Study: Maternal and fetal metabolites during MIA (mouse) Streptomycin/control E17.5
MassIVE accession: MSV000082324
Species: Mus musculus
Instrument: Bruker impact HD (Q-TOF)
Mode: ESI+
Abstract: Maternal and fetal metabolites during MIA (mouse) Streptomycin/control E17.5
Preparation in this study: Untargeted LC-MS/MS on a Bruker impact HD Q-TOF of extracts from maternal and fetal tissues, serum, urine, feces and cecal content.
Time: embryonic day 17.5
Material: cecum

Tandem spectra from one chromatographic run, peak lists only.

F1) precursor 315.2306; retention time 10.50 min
dominant [> 50 %]: [315.2276]
minor [4–15 %]: [111.1142	149.1354	193.0339	203.1060	273.2681	274.9372	276.9344	296.2996	312.2081]

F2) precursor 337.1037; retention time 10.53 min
dominant [> 50 %]: [335.3055	337.1051]
minor [4–15 %]: [114.0900	139.0902	166.0865	205.1748	210.0374	270.9691	317.2937	335.2114]

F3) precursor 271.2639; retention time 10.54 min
dominant [> 50 %]: [271.2662]
major [15–50 %]: [137.0482]
minor [4–15 %]: [85.1029	111.0801	114.0064	134.0620	143.0620	161.1349	235.0583	254.1263]

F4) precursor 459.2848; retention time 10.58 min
dominant [> 50 %]: [459.2874]
major [15–50 %]: [151.0765]
minor [4–15 %]: [191.1089	219.1679	263.1633	348.7869	366.3019	416.0500	443.3644	457.2830]

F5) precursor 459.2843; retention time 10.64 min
dominant [> 50 %]: [459.2831]
major [15–50 %]: [157.1034	457.2849]
minor [4–15 %]: [107.0859	134.9841	395.3180	447.8955	451.9825	456.3365	457.2329]

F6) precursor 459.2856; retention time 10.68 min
dominant [> 50 %]: [459.2808]
major [15–50 %]: [401.2186	457.2635	457.3298]
minor [4–15 %]: [165.1627	216.1923	286.0952	304.3439	395.1267	403.3293]

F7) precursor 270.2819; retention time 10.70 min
dominant [> 50 %]: [270.2780]
minor [4–15 %]: [97.1000	132.0804	170.9760	212.9264	226.9847	240.1239	248.9359	251.1174	263.9283]

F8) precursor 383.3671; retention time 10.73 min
dominant [> 50 %]: [383.3701]
major [15–50 %]: [97.1008	119.0838	149.1336	161.1325	175.1489	261.2666	362.1344	381.3136]
minor [4–15 %]: [202.1266]

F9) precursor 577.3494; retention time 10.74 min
dominant [> 50 %]: [577.3506]
minor [4–15 %]: [154.0814	187.0337	214.1136	231.1354	286.9969	556.4464	574.4688	575.3804	575.4094]

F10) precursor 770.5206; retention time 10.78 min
dominant [> 50 %]: [510.4908]
major [15–50 %]: [511.4930]
minor [4–15 %]: [443.4186	512.4906	770.5201]

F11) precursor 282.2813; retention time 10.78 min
dominant [> 50 %]: [282.2801]
major [15–50 %]: [97.0915	243.2867	256.8789	258.1712	265.2607]
minor [4–15 %]: [81.0723	83.0832	138.1316	243.2352]

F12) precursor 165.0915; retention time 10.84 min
dominant [> 50 %]: [165.0896]
minor [4–15 %]: [84.9572	109.1000	119.0838	122.0713	124.0864	137.0989	145.9370]
